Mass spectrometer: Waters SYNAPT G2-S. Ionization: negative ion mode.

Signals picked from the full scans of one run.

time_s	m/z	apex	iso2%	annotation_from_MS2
280	366.078	1.9e4	-
280	201.021	8.1e3	-	C8H9O4S-
280	425.175	3.6e3	-
280	113.025	2.4e3	-
280	425.139	1.8e3	-
285	273.041	2.2e4	-	C11H13O6S-
285	269.137	3.7e3	-
285	387.160	2.4e3	-
285	363.160	1.6e3	-
285	455.147	1.1e3	-
285	385.144	9.4e2	-
289	469.162	1.7e3	-
292	389.085	2.0e4	-
292	357.096	4.2e3	-
292	199.096	2.5e3	-
297	174.955	5.2e3	-
297	383.164	2.8e3	-
297	401.174	1.2e3	-
300	399.125	9.6e2	-
305	513.225	1.3e4	7
305	425.175	5.7e3	-
305	535.207	4.3e3	-
305	219.062	1.4e3	-
305	389.139	9.0e2	-
308	243.122	6.1e3	-
308	229.016	3.7e3	-
308	265.103	3.4e3	-
308	199.132	2.3e3	-
308	316.944	1.0e3	-
313	273.168	2.2e3	-
313	347.166	1.2e3	-
313	387.196	1.1e3	-
317	145.930	2.6e3	-
317	385.181	2.3e3	-
317	195.912	1.0e3	-
320	387.161	3.1e3	-
320	239.901	2.1e3	-
320	130.966	1.8e3	-
320	101.941	1.1e3	-
325	405.170	1.9e3	-
328	383.166	4.2e3	18
328	355.099	3.3e3	-
328	112.986	3.0e3	-
328	242.941	1.3e3	-
333	400.138	1.6e4	-
333	473.137	1.0e4	-
333	199.096	4.5e3	-
333	221.078	3.3e3	-
336	439.154	9.3e4	-
336	461.135	2.8e4	-
336	339.104	2.1e4	-
341	239.001	5.7e3	-
341	449.196	4.0e3	-
341	377.177	3.8e3	-
341	455.184	2.1e3	-
341	471.178	1.2e3	-
341	385.145	1.2e3	-
341	435.217	1.1e3	-
344	243.032	5.0e4	-
344	113.024	5.1e3	-
344	453.170	4.7e3	-
344	155.107	1.8e3	-
344	151.923	9.4e2	-
348	347.167	3.6e4	-
348	385.182	3.7e3	-
348	383.166	2.8e3	-
353	387.161	6.8e3	-
353	409.144	1.9e3	-
353	245.138	1.8e3	-
356	198.112	8.6e3	-
356	283.116	6.8e3	-
356	199.097	6.6e3	-
356	363.162	3.7e3	-
356	243.122	2.6e3	-
356	443.187	2.0e3	-
356	525.262	1.6e3	-
356	537.223	1.5e3	-
356	457.163	1.2e3	-
361	541.256	2.9e5	9
361	609.241	3.4e4	-	C33H35F2N2O7-
361	531.272	1.6e4	-
361	677.227	6.7e3	-
361	439.154	4.4e3	-
361	579.232	3.9e3	-
361	401.140	1.9e3	-
361	453.133	1.7e3	-
361	427.153	1.3e3	-
364	453.170	1.7e5	-
364	602.217	3.7e4	-
364	445.201	6.8e3	-
364	448.156	3.3e3	-
364	407.187	2.8e3	-
364	545.250	2.2e3	-
364	271.153	2.1e3	-
364	225.112	1.5e3	-
364	193.088	1.0e3	-
364	425.140	9.0e2	-
369	511.210	8.3e3	-
369	377.177	5.9e3	-
369	477.226	5.8e3	-
